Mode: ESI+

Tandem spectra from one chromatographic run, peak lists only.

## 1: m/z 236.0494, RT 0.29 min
{mz=100.9632; rel=16 / mz=101.9686; rel=16 / mz=103.0551; rel=15 / mz=106.9942; rel=25 / mz=118.9417; rel=22 / mz=121.9210; rel=15 / mz=125.0026; rel=100 / mz=135.9491; rel=30 / mz=141.0704; rel=19 / mz=152.9984; rel=39 / mz=153.0063; rel=15 / mz=153.9520; rel=16 / mz=158.9841; rel=17 / mz=164.0088; rel=15 / mz=175.0183; rel=61 / mz=176.9835; rel=83 / mz=177.9927; rel=17 / mz=194.0317; rel=18}

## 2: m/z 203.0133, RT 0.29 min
{mz=84.9632; rel=100 / mz=113.9620; rel=58 / mz=118.9455; rel=45 / mz=124.9500; rel=28 / mz=127.0481; rel=23 / mz=131.9746; rel=74 / mz=136.9545; rel=42 / mz=141.9610; rel=22 / mz=148.9877; rel=22 / mz=151.9414; rel=24 / mz=152.0301; rel=22 / mz=154.9633; rel=45 / mz=159.9672; rel=41 / mz=159.9893; rel=22 / mz=161.0367; rel=23 / mz=167.0082; rel=30 / mz=174.0222; rel=25 / mz=194.9967; rel=23}

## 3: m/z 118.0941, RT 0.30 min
{mz=83.8750; rel=19 / mz=105.0366; rel=100 / mz=113.9605; rel=97 / mz=118.0975; rel=91}

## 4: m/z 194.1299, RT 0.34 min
{mz=76.0180; rel=13 / mz=107.0477; rel=30 / mz=107.0576; rel=27 / mz=107.1051; rel=6 / mz=107.9639; rel=15 / mz=114.9858; rel=11 / mz=135.0437; rel=100 / mz=138.0540; rel=19 / mz=138.0648; rel=16 / mz=138.0882; rel=12 / mz=148.0233; rel=21 / mz=153.0018; rel=21 / mz=168.9705; rel=14 / mz=172.1231; rel=15 / mz=172.9495; rel=19 / mz=175.0212; rel=11 / mz=176.0719; rel=11 / mz=189.7989; rel=7}

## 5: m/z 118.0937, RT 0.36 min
{mz=87.0063; rel=75 / mz=92.0492; rel=100 / mz=118.0975; rel=100}

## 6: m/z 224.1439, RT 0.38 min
{mz=91.0539; rel=63 / mz=91.0633; rel=21 / mz=93.0696; rel=64 / mz=103.0547; rel=24 / mz=119.0509; rel=22 / mz=121.0666; rel=65 / mz=121.0832; rel=17 / mz=126.9239; rel=6 / mz=135.9933; rel=10 / mz=149.0243; rel=14 / mz=159.0960; rel=8 / mz=165.0546; rel=100 / mz=166.0611; rel=16 / mz=166.0817; rel=6 / mz=168.0583; rel=6 / mz=182.9465; rel=8 / mz=202.9470; rel=6 / mz=222.1215; rel=7}

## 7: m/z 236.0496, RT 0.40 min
{mz=94.0575; rel=22 / mz=105.0147; rel=23 / mz=106.9905; rel=80 / mz=124.9996; rel=42 / mz=125.0094; rel=64 / mz=125.0287; rel=26 / mz=127.0015; rel=22 / mz=130.9986; rel=22 / mz=134.9972; rel=24 / mz=149.9834; rel=27 / mz=167.0003; rel=22 / mz=170.9282; rel=26 / mz=175.0172; rel=68 / mz=176.9858; rel=100 / mz=177.0014; rel=27 / mz=193.0295; rel=63 / mz=203.9405; rel=22 / mz=230.9456; rel=26}

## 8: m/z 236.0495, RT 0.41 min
{mz=106.0053; rel=12 / mz=114.9825; rel=16 / mz=122.0529; rel=14 / mz=125.0033; rel=40 / mz=132.9930; rel=12 / mz=134.9908; rel=36 / mz=135.9433; rel=15 / mz=135.9576; rel=13 / mz=164.9846; rel=12 / mz=176.9826; rel=100 / mz=177.9803; rel=14 / mz=192.1492; rel=14 / mz=193.0249; rel=29 / mz=194.0019; rel=13 / mz=194.9982; rel=29 / mz=195.9920; rel=12 / mz=196.9748; rel=12 / mz=200.0115; rel=14}

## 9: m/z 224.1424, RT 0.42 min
{mz=82.0651; rel=10 / mz=91.0561; rel=17 / mz=92.0575; rel=32 / mz=93.0718; rel=62 / mz=95.0459; rel=13 / mz=102.0413; rel=11 / mz=103.0551; rel=10 / mz=119.0460; rel=9 / mz=121.0649; rel=52 / mz=131.9763; rel=11 / mz=135.9683; rel=7 / mz=165.0536; rel=100 / mz=166.0580; rel=9 / mz=178.1151; rel=9 / mz=193.1074; rel=8 / mz=203.9252; rel=12 / mz=209.0328; rel=10 / mz=222.1192; rel=10}

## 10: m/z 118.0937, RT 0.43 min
{mz=80.1132; rel=10 / mz=92.9311; rel=10 / mz=105.0350; rel=100 / mz=111.0766; rel=22}

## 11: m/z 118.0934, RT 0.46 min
{mz=70.8953; rel=19 / mz=83.8960; rel=16 / mz=86.1232; rel=16 / mz=98.0709; rel=16 / mz=104.0630; rel=30 / mz=105.0398; rel=100 / mz=105.1229; rel=89 / mz=113.0439; rel=16}

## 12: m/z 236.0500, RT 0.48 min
{mz=101.0601; rel=13 / mz=120.0218; rel=15 / mz=120.9611; rel=13 / mz=125.0027; rel=34 / mz=135.9707; rel=22 / mz=136.9572; rel=14 / mz=149.9741; rel=16 / mz=161.9782; rel=17 / mz=172.0388; rel=15 / mz=175.0186; rel=42 / mz=176.9828; rel=100 / mz=187.9706; rel=14 / mz=190.9542; rel=22 / mz=193.0181; rel=27 / mz=194.0360; rel=13 / mz=195.9954; rel=25 / mz=219.1360; rel=14 / mz=220.8867; rel=16}

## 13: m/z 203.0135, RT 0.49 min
{mz=84.9597; rel=100 / mz=90.9473; rel=40 / mz=100.9678; rel=24 / mz=101.0571; rel=28 / mz=102.9464; rel=25 / mz=102.9712; rel=33 / mz=118.9458; rel=23 / mz=132.9924; rel=41 / mz=133.0008; rel=41 / mz=143.0043; rel=28 / mz=148.9905; rel=47 / mz=150.9674; rel=28 / mz=150.9843; rel=27 / mz=155.0175; rel=33 / mz=159.9728; rel=50 / mz=160.9725; rel=23 / mz=183.0149; rel=23 / mz=191.9922; rel=28}

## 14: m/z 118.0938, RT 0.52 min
{mz=87.0048; rel=52 / mz=118.0954; rel=100}

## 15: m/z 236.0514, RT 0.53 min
{mz=89.9377; rel=12 / mz=102.9712; rel=12 / mz=125.0020; rel=82 / mz=135.9705; rel=16 / mz=148.9867; rel=16 / mz=153.9570; rel=16 / mz=158.0820; rel=13 / mz=161.9832; rel=19 / mz=162.9652; rel=31 / mz=175.0192; rel=15 / mz=176.9870; rel=100 / mz=177.9870; rel=26 / mz=194.9901; rel=42 / mz=200.0014; rel=23 / mz=216.0806; rel=18 / mz=216.1167; rel=12 / mz=217.9208; rel=12 / mz=219.1328; rel=17}

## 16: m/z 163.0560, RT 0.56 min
{mz=81.0325; rel=12 / mz=84.9580; rel=50 / mz=105.0445; rel=18 / mz=115.0531; rel=15 / mz=117.0408; rel=69 / mz=118.9692; rel=6 / mz=130.0943; rel=16 / mz=135.0491; rel=100 / mz=135.1270; rel=6 / mz=141.0050; rel=20 / mz=141.9993; rel=17 / mz=145.0283; rel=41 / mz=147.0322; rel=22 / mz=151.0427; rel=43 / mz=153.9539; rel=19}

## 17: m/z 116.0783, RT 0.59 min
{mz=74.0634; rel=17 / mz=86.0749; rel=11 / mz=86.0976; rel=7 / mz=87.0991; rel=28 / mz=97.0756; rel=100 / mz=97.0865; rel=37 / mz=98.0603; rel=35 / mz=105.0350; rel=78 / mz=111.9058; rel=20 / mz=114.0471; rel=44}

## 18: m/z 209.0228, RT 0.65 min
{mz=71.9238; rel=5 / mz=83.0499; rel=19 / mz=106.9927; rel=22 / mz=115.0301; rel=33 / mz=120.0117; rel=18 / mz=121.0824; rel=6 / mz=122.9230; rel=100 / mz=122.9780; rel=25 / mz=124.0140; rel=18 / mz=130.0839; rel=17 / mz=166.9627; rel=25 / mz=175.0982; rel=20 / mz=181.1846; rel=7 / mz=192.1449; rel=13 / mz=193.1797; rel=8}

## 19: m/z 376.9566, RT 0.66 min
{mz=87.0577; rel=16 / mz=111.0524; rel=18 / mz=122.9234; rel=31 / mz=129.1028; rel=23 / mz=189.1596; rel=19 / mz=200.1275; rel=18 / mz=206.8838; rel=30 / mz=206.8973; rel=24 / mz=208.8910; rel=23 / mz=208.9707; rel=93 / mz=209.0052; rel=86 / mz=209.0231; rel=30 / mz=231.9880; rel=45 / mz=236.0778; rel=100 / mz=334.1981; rel=22 / mz=339.0979; rel=27 / mz=357.1045; rel=21 / mz=375.1111; rel=19}

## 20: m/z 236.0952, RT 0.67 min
{mz=139.0528; rel=6 / mz=149.0118; rel=100 / mz=149.0326; rel=4 / mz=151.0092; rel=5 / mz=162.0436; rel=62 / mz=163.0417; rel=11 / mz=163.0477; rel=9 / mz=164.0373; rel=5 / mz=176.0592; rel=81 / mz=177.0528; rel=6 / mz=177.0632; rel=5 / mz=178.0559; rel=6 / mz=188.9293; rel=5 / mz=192.0898; rel=7 / mz=236.0962; rel=7}

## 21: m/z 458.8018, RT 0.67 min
{mz=97.0280; rel=19 / mz=117.0700; rel=14 / mz=154.0926; rel=13 / mz=175.1164; rel=16 / mz=180.1024; rel=12 / mz=184.0725; rel=19 / mz=184.0842; rel=16 / mz=185.0334; rel=15 / mz=198.1239; rel=80 / mz=216.0738; rel=20 / mz=242.1019; rel=14 / mz=260.1006; rel=14 / mz=263.0667; rel=14 / mz=294.1135; rel=19 / mz=339.1742; rel=14 / mz=364.9403; rel=14 / mz=421.1847; rel=37 / mz=457.2035; rel=100}

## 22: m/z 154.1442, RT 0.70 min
{mz=82.0512; rel=12 / mz=83.0582; rel=21 / mz=83.0680; rel=12 / mz=93.0581; rel=10 / mz=95.0606; rel=100 / mz=95.1206; rel=7 / mz=98.9839; rel=20 / mz=105.0460; rel=10 / mz=110.0734; rel=18 / mz=113.0683; rel=9 / mz=114.0504; rel=9 / mz=117.0783; rel=8 / mz=122.0722; rel=22 / mz=122.8999; rel=9 / mz=137.0324; rel=6 / mz=137.0969; rel=75 / mz=139.0595; rel=10 / mz=152.1169; rel=9}

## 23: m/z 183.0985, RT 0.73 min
{mz=81.0279; rel=4 / mz=81.0352; rel=4 / mz=83.0497; rel=100 / mz=85.0281; rel=81 / mz=85.0490; rel=4 / mz=86.0948; rel=5 / mz=87.0452; rel=44 / mz=88.0446; rel=6 / mz=99.0437; rel=57 / mz=99.0532; rel=9 / mz=103.0411; rel=19 / mz=111.0438; rel=68 / mz=111.0551; rel=15 / mz=111.0576; rel=15 / mz=125.0007; rel=6 / mz=129.0547; rel=28 / mz=130.0567; rel=6 / mz=147.0643; rel=14}

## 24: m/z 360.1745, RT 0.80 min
{mz=85.0283; rel=67 / mz=97.0275; rel=16 / mz=99.0440; rel=5 / mz=109.0295; rel=11 / mz=127.0392; rel=21 / mz=129.0551; rel=6 / mz=145.0495; rel=100 / mz=146.0544; rel=5 / mz=163.0602; rel=58 / mz=165.0747; rel=8 / mz=180.0859; rel=7 / mz=183.0857; rel=16 / mz=198.0924; rel=6 / mz=325.1107; rel=7}

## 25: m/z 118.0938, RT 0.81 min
{mz=98.0618; rel=4 / mz=116.0709; rel=100 / mz=116.0927; rel=9}

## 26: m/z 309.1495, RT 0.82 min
{mz=84.0434; rel=19 / mz=97.0290; rel=16 / mz=130.0490; rel=24 / mz=142.0500; rel=20 / mz=148.0614; rel=16 / mz=160.0612; rel=22 / mz=208.0589; rel=53 / mz=225.0856; rel=48 / mz=226.0714; rel=42 / mz=226.0867; rel=11 / mz=238.0729; rel=12 / mz=246.0997; rel=11 / mz=256.0790; rel=25 / mz=273.1070; rel=44 / mz=274.0910; rel=61 / mz=291.1191; rel=10 / mz=292.1025; rel=100 / mz=292.1233; rel=20}

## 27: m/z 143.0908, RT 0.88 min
{mz=84.0808; rel=5 / mz=97.0757; rel=100 / mz=98.0807; rel=8 / mz=101.0693; rel=4}

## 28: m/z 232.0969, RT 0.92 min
{mz=96.0801; rel=4 / mz=126.0541; rel=5 / mz=140.0692; rel=5 / mz=142.0859; rel=7 / mz=144.0659; rel=6 / mz=168.0654; rel=6 / mz=172.0601; rel=33 / mz=186.0770; rel=100 / mz=187.0769; rel=12}

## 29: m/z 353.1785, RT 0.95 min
{mz=115.0358; rel=16 / mz=128.0730; rel=41 / mz=174.0739; rel=100 / mz=191.1037; rel=14 / mz=194.0753; rel=13 / mz=194.0850; rel=12 / mz=203.0949; rel=12 / mz=208.0633; rel=45 / mz=217.1148; rel=12 / mz=238.0717; rel=15 / mz=256.0819; rel=43 / mz=269.1148; rel=69 / mz=269.1527; rel=12 / mz=299.1185; rel=25 / mz=317.1342; rel=61 / mz=318.1371; rel=21 / mz=335.1313; rel=12 / mz=335.1458; rel=30}

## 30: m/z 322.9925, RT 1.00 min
{mz=112.0509; rel=100 / mz=128.0728; rel=19 / mz=134.9746; rel=23 / mz=144.0619; rel=19 / mz=151.9773; rel=23 / mz=160.9473; rel=21 / mz=162.9671; rel=19 / mz=177.9563; rel=26 / mz=177.9925; rel=30 / mz=188.9853; rel=18 / mz=203.9704; rel=55 / mz=205.9520; rel=34 / mz=206.9612; rel=45 / mz=223.9628; rel=25 / mz=224.9685; rel=22 / mz=231.9671; rel=43 / mz=277.9758; rel=21 / mz=306.1206; rel=24}

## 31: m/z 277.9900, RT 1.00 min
{mz=116.0701; rel=15 / mz=128.0382; rel=13 / mz=128.0717; rel=14 / mz=130.0838; rel=11 / mz=146.0446; rel=7 / mz=149.0241; rel=47 / mz=158.9735; rel=11 / mz=176.9835; rel=37 / mz=177.9873; rel=10 / mz=201.0451; rel=11 / mz=214.1050; rel=13 / mz=216.0820; rel=13 / mz=219.0530; rel=12 / mz=232.1233; rel=10 / mz=242.0995; rel=53 / mz=242.1245; rel=7 / mz=260.1112; rel=100 / mz=261.1173; rel=17}

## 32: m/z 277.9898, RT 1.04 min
{mz=128.0701; rel=20 / mz=136.9531; rel=17 / mz=149.0229; rel=55 / mz=152.1159; rel=34 / mz=153.9576; rel=12 / mz=174.0412; rel=15 / mz=176.9876; rel=33 / mz=180.1222; rel=34 / mz=194.9947; rel=11 / mz=202.9975; rel=14 / mz=214.1107; rel=14 / mz=216.0794; rel=100 / mz=219.0551; rel=15 / mz=233.1024; rel=20 / mz=242.1045; rel=24 / mz=260.0726; rel=17 / mz=260.1140; rel=73 / mz=261.1121; rel=12}

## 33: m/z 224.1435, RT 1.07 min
{mz=88.0264; rel=8 / mz=91.0539; rel=53 / mz=93.0722; rel=37 / mz=93.0826; rel=13 / mz=94.0739; rel=4 / mz=119.0494; rel=6 / mz=121.0520; rel=7 / mz=121.0611; rel=16 / mz=137.0737; rel=4 / mz=142.0011; rel=5 / mz=147.0731; rel=5 / mz=151.0540; rel=5 / mz=155.9777; rel=6 / mz=165.0540; rel=100 / mz=166.0600; rel=5 / mz=211.0117; rel=5 / mz=222.0812; rel=8 / mz=222.1124; rel=5}

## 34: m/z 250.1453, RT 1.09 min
{mz=83.0596; rel=43 / mz=88.0015; rel=43 / mz=99.9827; rel=49 / mz=117.0733; rel=53 / mz=118.0833; rel=44 / mz=129.0732; rel=44 / mz=139.0252; rel=40 / mz=143.0300; rel=48 / mz=149.9609; rel=74 / mz=175.0253; rel=42 / mz=186.0384; rel=44 / mz=186.0896; rel=71 / mz=204.1242; rel=100 / mz=204.1767; rel=40 / mz=205.1183; rel=51 / mz=214.1162; rel=43 / mz=230.1042; rel=43 / mz=232.1079; rel=40}

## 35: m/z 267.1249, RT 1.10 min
{mz=83.0603; rel=18 / mz=84.0407; rel=26 / mz=95.0596; rel=18 / mz=110.0740; rel=90 / mz=136.0603; rel=14 / mz=156.0771; rel=100 / mz=156.1061; rel=15 / mz=157.0757; rel=23 / mz=166.0637; rel=27 / mz=176.0836; rel=19 / mz=204.0715; rel=15 / mz=221.1029; rel=94 / mz=221.1245; rel=18 / mz=222.1103; rel=28 / mz=248.0956; rel=16 / mz=248.1120; rel=36 / mz=249.0956; rel=58 / mz=249.1138; rel=17}

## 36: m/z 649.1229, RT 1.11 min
{mz=97.0292; rel=41 / mz=118.0868; rel=7 / mz=143.0812; rel=4 / mz=213.0173; rel=10 / mz=213.0284; rel=4 / mz=213.0392; rel=6 / mz=231.0285; rel=5 / mz=239.0981; rel=4 / mz=259.9278; rel=4 / mz=325.0448; rel=100 / mz=326.0454; rel=6 / mz=326.0616; rel=6 / mz=326.1138; rel=4 / mz=401.0762; rel=5 / mz=495.0436; rel=4 / mz=531.6469; rel=4 / mz=572.9216; rel=5}

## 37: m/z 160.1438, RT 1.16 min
{mz=80.0488; rel=9 / mz=83.0569; rel=13 / mz=84.0420; rel=32 / mz=84.9601; rel=20 / mz=100.0394; rel=8 / mz=101.0588; rel=100 / mz=102.0629; rel=11 / mz=106.9895; rel=11 / mz=110.0673; rel=12 / mz=114.9809; rel=11 / mz=126.0785; rel=11 / mz=130.0488; rel=19 / mz=130.0629; rel=11 / mz=132.9966; rel=11 / mz=143.1142; rel=10 / mz=148.9616; rel=11 / mz=148.9765; rel=8 / mz=158.0955; rel=9}

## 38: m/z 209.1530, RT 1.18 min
{mz=83.0499; rel=17 / mz=84.0433; rel=18 / mz=84.0777; rel=44 / mz=92.0478; rel=17 / mz=100.1083; rel=18 / mz=110.0224; rel=15 / mz=118.0659; rel=17 / mz=124.0788; rel=17 / mz=125.0253; rel=17 / mz=128.0352; rel=19 / mz=130.0961; rel=18 / mz=134.0721; rel=18 / mz=138.0522; rel=17 / mz=156.1306; rel=17 / mz=164.0712; rel=100 / mz=165.0672; rel=15 / mz=170.0468; rel=29 / mz=201.0867; rel=18}

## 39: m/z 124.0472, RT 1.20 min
{mz=78.0373; rel=20 / mz=80.0499; rel=100 / mz=81.0518; rel=28 / mz=84.0833; rel=50 / mz=94.0658; rel=40 / mz=96.0447; rel=31 / mz=96.0605; rel=20 / mz=97.0307; rel=15 / mz=105.0978; rel=7 / mz=108.0467; rel=21 / mz=111.0411; rel=21 / mz=116.0421; rel=34 / mz=122.0224; rel=20 / mz=122.0603; rel=42}

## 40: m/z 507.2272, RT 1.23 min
{mz=97.0231; rel=32 / mz=129.0547; rel=30 / mz=145.0786; rel=21 / mz=147.0675; rel=19 / mz=148.1220; rel=18 / mz=165.0678; rel=27 / mz=179.0541; rel=22 / mz=183.0852; rel=100 / mz=183.0963; rel=38 / mz=202.1005; rel=29 / mz=269.0626; rel=22 / mz=300.1997; rel=19 / mz=308.0859; rel=18 / mz=316.0716; rel=18 / mz=325.0320; rel=19 / mz=328.1128; rel=21 / mz=344.0435; rel=20 / mz=345.1432; rel=21}

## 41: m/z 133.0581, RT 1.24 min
{mz=82.0693; rel=9 / mz=84.0793; rel=72 / mz=84.8804; rel=7 / mz=85.0854; rel=100 / mz=89.0414; rel=12 / mz=106.9388; rel=12 / mz=107.0671; rel=11 / mz=119.0343; rel=10}

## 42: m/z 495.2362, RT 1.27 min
{mz=121.0760; rel=16 / mz=129.0563; rel=23 / mz=165.0749; rel=69 / mz=183.0882; rel=19 / mz=183.0987; rel=27 / mz=184.0867; rel=17 / mz=187.0148; rel=19 / mz=232.1103; rel=16 / mz=233.0932; rel=23 / mz=246.0904; rel=100 / mz=247.0768; rel=19 / mz=267.0594; rel=16 / mz=297.1084; rel=22 / mz=360.0061; rel=17 / mz=402.9762; rel=18 / mz=415.1998; rel=16 / mz=433.2004; rel=26 / mz=451.2133; rel=91}

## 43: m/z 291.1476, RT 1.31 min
{mz=84.0440; rel=25 / mz=90.9510; rel=14 / mz=112.0873; rel=14 / mz=115.0846; rel=45 / mz=116.0753; rel=17 / mz=118.0843; rel=24 / mz=144.0715; rel=28 / mz=150.0547; rel=17 / mz=175.1104; rel=36 / mz=175.1200; rel=100 / mz=176.1247; rel=23 / mz=185.0896; rel=29 / mz=191.0067; rel=24 / mz=221.9824; rel=16 / mz=226.0676; rel=16 / mz=232.0805; rel=61 / mz=255.0920; rel=21 / mz=256.0930; rel=65}

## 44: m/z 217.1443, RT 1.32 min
{mz=84.9397; rel=25 / mz=95.0638; rel=30 / mz=97.0397; rel=28 / mz=112.0776; rel=25 / mz=120.9577; rel=26 / mz=127.0516; rel=26 / mz=127.1016; rel=26 / mz=131.0933; rel=28 / mz=132.9946; rel=61 / mz=136.9543; rel=83 / mz=147.0768; rel=25 / mz=148.9901; rel=72 / mz=149.0019; rel=46 / mz=157.0943; rel=28 / mz=158.0832; rel=34 / mz=158.0916; rel=29 / mz=176.9855; rel=100 / mz=212.1116; rel=26}

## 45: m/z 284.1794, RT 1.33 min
{mz=109.0770; rel=31 / mz=116.9661; rel=39 / mz=118.9676; rel=24 / mz=124.0362; rel=46 / mz=135.0666; rel=25 / mz=139.0396; rel=28 / mz=151.0483; rel=26 / mz=154.0907; rel=27 / mz=157.0002; rel=100 / mz=159.0150; rel=28 / mz=159.0825; rel=24 / mz=162.9675; rel=29 / mz=190.9141; rel=24 / mz=203.9099; rel=25 / mz=216.1257; rel=24 / mz=238.1582; rel=41 / mz=249.0997; rel=25 / mz=264.0484; rel=26}

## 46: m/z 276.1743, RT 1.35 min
{mz=84.0439; rel=38 / mz=100.0749; rel=45 / mz=112.0746; rel=25 / mz=129.1026; rel=100 / mz=147.1128; rel=41 / mz=149.0211; rel=13 / mz=153.1003; rel=14 / mz=158.9715; rel=15 / mz=176.9837; rel=78 / mz=177.0005; rel=16 / mz=177.9864; rel=16 / mz=194.9916; rel=22 / mz=195.1115; rel=62 / mz=196.1151; rel=19 / mz=213.1203; rel=16 / mz=236.0325; rel=16 / mz=240.1289; rel=21 / mz=258.1447; rel=45}

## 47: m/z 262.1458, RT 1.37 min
{mz=84.0436; rel=90 / mz=118.9412; rel=45 / mz=130.0476; rel=88 / mz=134.0468; rel=69 / mz=136.0379; rel=32 / mz=136.0602; rel=50 / mz=136.0762; rel=90 / mz=136.9534; rel=88 / mz=143.0611; rel=38 / mz=153.9591; rel=52 / mz=154.0508; rel=42 / mz=159.9695; rel=81 / mz=161.0632; rel=53 / mz=164.0324; rel=100 / mz=210.0376; rel=40 / mz=216.1252; rel=34 / mz=244.1162; rel=60 / mz=260.1293; rel=47}

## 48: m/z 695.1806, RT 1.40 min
{mz=136.0618; rel=45 / mz=348.0705; rel=100 / mz=349.0733; rel=13}

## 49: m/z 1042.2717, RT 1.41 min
{mz=136.0619; rel=6 / mz=348.0704; rel=100 / mz=348.1176; rel=6 / mz=349.0725; rel=15 / mz=695.1331; rel=17}

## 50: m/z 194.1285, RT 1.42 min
{mz=85.0243; rel=14 / mz=89.0587; rel=7 / mz=107.0472; rel=54 / mz=109.0435; rel=10 / mz=124.9791; rel=6 / mz=125.0031; rel=9 / mz=131.9729; rel=17 / mz=135.0449; rel=100 / mz=135.0624; rel=35 / mz=138.0648; rel=9 / mz=141.9902; rel=14 / mz=150.1053; rel=14 / mz=166.0659; rel=16 / mz=166.9390; rel=10}

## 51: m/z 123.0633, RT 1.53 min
{mz=78.0327; rel=19 / mz=80.0493; rel=100 / mz=81.0548; rel=6 / mz=96.0448; rel=27 / mz=97.0486; rel=4 / mz=106.0295; rel=6}

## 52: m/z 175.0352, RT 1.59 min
{mz=87.0049; rel=6 / mz=88.9634; rel=6 / mz=98.0179; rel=8 / mz=106.9879; rel=5 / mz=111.0080; rel=100 / mz=112.0079; rel=6 / mz=113.0928; rel=6 / mz=115.0005; rel=11 / mz=125.0043; rel=6 / mz=129.0182; rel=30 / mz=137.0432; rel=6 / mz=138.9982; rel=38 / mz=140.0063; rel=12 / mz=140.0668; rel=8 / mz=155.1185; rel=8 / mz=157.0214; rel=9 / mz=158.9976; rel=6 / mz=172.9959; rel=7}

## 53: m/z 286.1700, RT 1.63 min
{mz=84.0443; rel=38 / mz=116.0692; rel=84 / mz=116.9627; rel=22 / mz=130.0961; rel=23 / mz=144.0681; rel=26 / mz=154.0640; rel=23 / mz=158.0968; rel=26 / mz=175.1145; rel=21 / mz=175.1301; rel=28 / mz=181.0976; rel=51 / mz=181.9866; rel=24 / mz=209.0916; rel=22 / mz=227.1020; rel=96 / mz=251.1121; rel=53 / mz=252.0985; rel=28 / mz=268.1412; rel=26 / mz=269.1204; rel=100 / mz=269.1347; rel=69}

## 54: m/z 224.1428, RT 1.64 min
{mz=77.0452; rel=5 / mz=91.0538; rel=45 / mz=92.0566; rel=5 / mz=93.0692; rel=19 / mz=94.0412; rel=5 / mz=95.0629; rel=10 / mz=103.0489; rel=6 / mz=104.1037; rel=6 / mz=121.0641; rel=15 / mz=121.0858; rel=5 / mz=150.0941; rel=5 / mz=150.1391; rel=5 / mz=161.0697; rel=5 / mz=165.0540; rel=100 / mz=165.0788; rel=7 / mz=179.0788; rel=10 / mz=206.0732; rel=6 / mz=222.1147; rel=6}

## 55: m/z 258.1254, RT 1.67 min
{mz=84.0442; rel=100 / mz=129.0694; rel=16 / mz=130.0485; rel=50 / mz=131.0510; rel=4 / mz=147.0760; rel=15 / mz=167.0827; rel=14 / mz=176.9845; rel=5 / mz=195.0767; rel=12 / mz=223.0710; rel=9 / mz=241.0812; rel=14}

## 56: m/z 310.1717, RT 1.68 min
{mz=84.0438; rel=31 / mz=91.0518; rel=6 / mz=92.0499; rel=10 / mz=104.0522; rel=10 / mz=109.0754; rel=10 / mz=118.0656; rel=8 / mz=121.0752; rel=100 / mz=121.1009; rel=7 / mz=122.0733; rel=6 / mz=130.0513; rel=12 / mz=220.1059; rel=11 / mz=232.1089; rel=61 / mz=233.0858; rel=8 / mz=233.1103; rel=21 / mz=238.1187; rel=38 / mz=238.1523; rel=6 / mz=250.1200; rel=75 / mz=251.1223; rel=12}

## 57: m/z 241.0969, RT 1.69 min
{mz=84.0451; rel=100 / mz=100.9466; rel=24 / mz=103.0544; rel=29 / mz=107.0497; rel=22 / mz=116.9690; rel=24 / mz=125.0185; rel=18 / mz=127.0240; rel=20 / mz=129.9792; rel=17 / mz=130.0525; rel=36 / mz=156.9965; rel=20 / mz=161.1086; rel=18 / mz=163.1161; rel=20 / mz=168.0644; rel=22 / mz=169.0342; rel=17 / mz=176.9852; rel=22 / mz=184.9605; rel=20 / mz=213.0871; rel=18 / mz=222.1239; rel=20}

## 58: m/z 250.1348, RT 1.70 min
{mz=84.0414; rel=47 / mz=84.0504; rel=15 / mz=85.0879; rel=16 / mz=121.0750; rel=100 / mz=129.0280; rel=15 / mz=130.0507; rel=15 / mz=149.0887; rel=15 / mz=156.0293; rel=17 / mz=165.9910; rel=16 / mz=186.9351; rel=25 / mz=187.0839; rel=42 / mz=191.9837; rel=16 / mz=197.0329; rel=16 / mz=202.1105; rel=16 / mz=232.1049; rel=40 / mz=232.1200; rel=26 / mz=233.0979; rel=24 / mz=248.1122; rel=24}

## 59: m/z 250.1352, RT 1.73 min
{mz=84.0457; rel=18 / mz=89.0404; rel=9 / mz=91.0534; rel=14 / mz=104.0503; rel=27 / mz=106.0690; rel=12 / mz=121.0766; rel=100 / mz=122.0715; rel=6 / mz=122.0810; rel=7 / mz=130.0504; rel=14 / mz=162.0383; rel=12 / mz=186.1048; rel=16 / mz=187.0858; rel=18 / mz=187.1036; rel=6 / mz=232.1079; rel=49 / mz=232.1231; rel=9 / mz=233.0930; rel=11 / mz=233.1122; rel=11 / mz=234.1299; rel=5}

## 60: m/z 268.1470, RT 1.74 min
{mz=84.0443; rel=29 / mz=93.0570; rel=8 / mz=94.0651; rel=81 / mz=95.0687; rel=7 / mz=104.0504; rel=14 / mz=106.0658; rel=11 / mz=121.0763; rel=100 / mz=122.0604; rel=40 / mz=122.0803; rel=9 / mz=123.0670; rel=25 / mz=130.0497; rel=19 / mz=137.0451; rel=10 / mz=175.0862; rel=7 / mz=187.0857; rel=14 / mz=232.1082; rel=54 / mz=233.0907; rel=15 / mz=233.1112; rel=13 / mz=250.1195; rel=12}

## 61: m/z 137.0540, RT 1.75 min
{mz=91.9935; rel=9 / mz=92.0228; rel=17 / mz=92.0595; rel=18 / mz=92.0830; rel=13 / mz=93.0522; rel=21 / mz=94.0412; rel=16 / mz=95.0400; rel=9 / mz=96.0515; rel=18 / mz=105.0367; rel=20 / mz=106.9373; rel=16 / mz=110.0346; rel=100 / mz=119.0399; rel=61 / mz=119.1446; rel=6 / mz=120.0134; rel=18 / mz=120.0386; rel=18 / mz=121.0504; rel=17 / mz=124.9980; rel=11}

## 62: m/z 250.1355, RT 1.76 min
{mz=84.0448; rel=17 / mz=89.0380; rel=5 / mz=91.0540; rel=8 / mz=94.0636; rel=6 / mz=104.0494; rel=16 / mz=105.0547; rel=6 / mz=121.0768; rel=100 / mz=122.0792; rel=13 / mz=130.0493; rel=9 / mz=135.0571; rel=6 / mz=186.1047; rel=8 / mz=187.0864; rel=27 / mz=188.0937; rel=5 / mz=232.1082; rel=54 / mz=233.0919; rel=22 / mz=233.1059; rel=14}

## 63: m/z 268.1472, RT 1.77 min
{mz=84.0445; rel=23 / mz=93.0571; rel=6 / mz=94.0650; rel=82 / mz=104.0497; rel=12 / mz=106.0657; rel=14 / mz=109.0768; rel=5 / mz=121.0760; rel=100 / mz=122.0605; rel=33 / mz=122.0794; rel=15 / mz=123.0681; rel=26 / mz=130.0496; rel=23 / mz=139.0876; rel=6 / mz=175.0862; rel=5 / mz=187.0871; rel=11 / mz=232.1082; rel=56 / mz=233.0934; rel=16 / mz=233.1108; rel=9 / mz=250.1189; rel=16}

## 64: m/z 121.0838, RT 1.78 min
{mz=77.0385; rel=20 / mz=78.0360; rel=36 / mz=78.0452; rel=79 / mz=80.0584; rel=19 / mz=81.0325; rel=23 / mz=91.0550; rel=92 / mz=91.0751; rel=20 / mz=91.1248; rel=6 / mz=93.0567; rel=86 / mz=93.0773; rel=19 / mz=94.0603; rel=100 / mz=95.0489; rel=9 / mz=95.0698; rel=11 / mz=96.0500; rel=28 / mz=104.0084; rel=6 / mz=104.0480; rel=87 / mz=105.0588; rel=43 / mz=106.0668; rel=10}

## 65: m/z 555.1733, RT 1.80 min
{mz=121.0756; rel=23 / mz=123.0647; rel=10 / mz=139.0858; rel=20 / mz=160.9940; rel=10 / mz=175.0841; rel=10 / mz=216.9660; rel=10 / mz=232.1062; rel=14 / mz=239.0083; rel=18 / mz=250.1208; rel=90 / mz=251.1480; rel=10 / mz=264.0931; rel=15 / mz=267.0132; rel=10 / mz=268.1300; rel=29 / mz=290.1124; rel=100 / mz=290.1429; rel=11 / mz=306.0714; rel=17 / mz=306.0834; rel=15 / mz=324.0788; rel=12}

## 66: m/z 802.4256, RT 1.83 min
{mz=121.0763; rel=11 / mz=232.1076; rel=19 / mz=250.1180; rel=90 / mz=250.1630; rel=5 / mz=251.1218; rel=11 / mz=268.1285; rel=100 / mz=268.1675; rel=5 / mz=269.1298; rel=13 / mz=535.2550; rel=39 / mz=536.2552; rel=10}

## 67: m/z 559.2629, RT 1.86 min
{mz=94.0664; rel=14 / mz=121.0753; rel=22 / mz=122.0627; rel=8 / mz=123.0651; rel=5 / mz=130.0476; rel=5 / mz=221.0920; rel=4 / mz=232.1070; rel=35 / mz=233.0937; rel=4 / mz=250.1177; rel=94 / mz=251.1208; rel=15 / mz=268.1285; rel=100 / mz=269.1349; rel=8 / mz=290.1118; rel=6 / mz=290.1232; rel=4}

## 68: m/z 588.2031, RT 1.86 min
{mz=121.0739; rel=35 / mz=121.0815; rel=32 / mz=187.0892; rel=22 / mz=193.9784; rel=28 / mz=212.0016; rel=44 / mz=227.0192; rel=21 / mz=232.1077; rel=25 / mz=268.1326; rel=45 / mz=278.0682; rel=24 / mz=291.0208; rel=23 / mz=387.0771; rel=23 / mz=411.1066; rel=26 / mz=421.1074; rel=28 / mz=553.1436; rel=100 / mz=570.1530; rel=49 / mz=571.1522; rel=64 / mz=572.1591; rel=39 / mz=572.2160; rel=26}

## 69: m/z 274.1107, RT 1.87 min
{mz=84.0452; rel=14 / mz=97.0283; rel=49 / mz=109.0271; rel=21 / mz=120.0420; rel=10 / mz=130.0499; rel=58 / mz=134.9688; rel=16 / mz=142.0568; rel=15 / mz=154.0451; rel=12 / mz=154.0557; rel=16 / mz=158.9755; rel=27 / mz=164.0746; rel=17 / mz=176.9836; rel=42 / mz=192.0664; rel=43 / mz=209.0050; rel=11 / mz=210.0788; rel=10 / mz=226.0672; rel=24 / mz=238.0699; rel=100 / mz=256.0875; rel=21}

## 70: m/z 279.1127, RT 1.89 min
{mz=84.0420; rel=13 / mz=118.9432; rel=13 / mz=122.0309; rel=15 / mz=135.9461; rel=17 / mz=136.9535; rel=49 / mz=148.9875; rel=20 / mz=149.0242; rel=100 / mz=149.0352; rel=22 / mz=149.9610; rel=13 / mz=150.0257; rel=15 / mz=153.9552; rel=23 / mz=162.9722; rel=16 / mz=176.9842; rel=65 / mz=179.0003; rel=44 / mz=196.0050; rel=15 / mz=203.0024; rel=22 / mz=219.0545; rel=26 / mz=236.0353; rel=17}

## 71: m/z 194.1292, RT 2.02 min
{mz=107.0483; rel=49 / mz=107.0608; rel=16 / mz=111.0064; rel=32 / mz=130.0263; rel=16 / mz=135.0435; rel=100 / mz=138.0702; rel=12 / mz=143.0575; rel=16 / mz=146.0723; rel=9 / mz=149.0625; rel=13 / mz=175.1145; rel=12 / mz=176.9302; rel=5}

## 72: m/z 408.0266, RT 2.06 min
{mz=151.9757; rel=11 / mz=161.9628; rel=31 / mz=162.9696; rel=14 / mz=179.9708; rel=43 / mz=180.9755; rel=18 / mz=190.9644; rel=42 / mz=207.9676; rel=100 / mz=208.9766; rel=13 / mz=221.0893; rel=13 / mz=225.9777; rel=41 / mz=289.9724; rel=14 / mz=290.9831; rel=26 / mz=307.9826; rel=58 / mz=308.9922; rel=33 / mz=309.0179; rel=11 / mz=309.9940; rel=11 / mz=325.9930; rel=34 / mz=326.0099; rel=24}

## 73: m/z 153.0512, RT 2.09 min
{mz=110.0353; rel=100 / mz=111.0373; rel=5 / mz=111.0449; rel=5 / mz=128.0468; rel=6 / mz=136.0167; rel=19}

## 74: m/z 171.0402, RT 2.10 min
{mz=81.0339; rel=33 / mz=85.0653; rel=34 / mz=91.0606; rel=25 / mz=97.0282; rel=100 / mz=98.0300; rel=30 / mz=110.0369; rel=33 / mz=111.0428; rel=36 / mz=123.0986; rel=30 / mz=125.0254; rel=36 / mz=134.0544; rel=45 / mz=137.0827; rel=37 / mz=138.0181; rel=35 / mz=145.0621; rel=25 / mz=150.0566; rel=29 / mz=153.0373; rel=86 / mz=153.0663; rel=35 / mz=154.0261; rel=29 / mz=154.0394; rel=41}
